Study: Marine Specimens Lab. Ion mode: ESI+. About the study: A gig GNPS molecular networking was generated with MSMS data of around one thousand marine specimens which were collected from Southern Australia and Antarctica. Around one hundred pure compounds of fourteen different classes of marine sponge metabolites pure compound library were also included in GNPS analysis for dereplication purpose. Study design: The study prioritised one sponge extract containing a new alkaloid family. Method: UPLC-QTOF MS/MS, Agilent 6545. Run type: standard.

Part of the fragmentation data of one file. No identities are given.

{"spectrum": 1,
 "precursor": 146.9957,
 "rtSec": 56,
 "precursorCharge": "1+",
 "m_z": [101.9990, 102.9389, 106.0701, 118.0632, 133.0896],
 "int": [100, 79, 62, 24, 67]}

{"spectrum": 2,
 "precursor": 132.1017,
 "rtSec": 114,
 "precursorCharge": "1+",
 "m_z": [100.9366],
 "int": [100]}
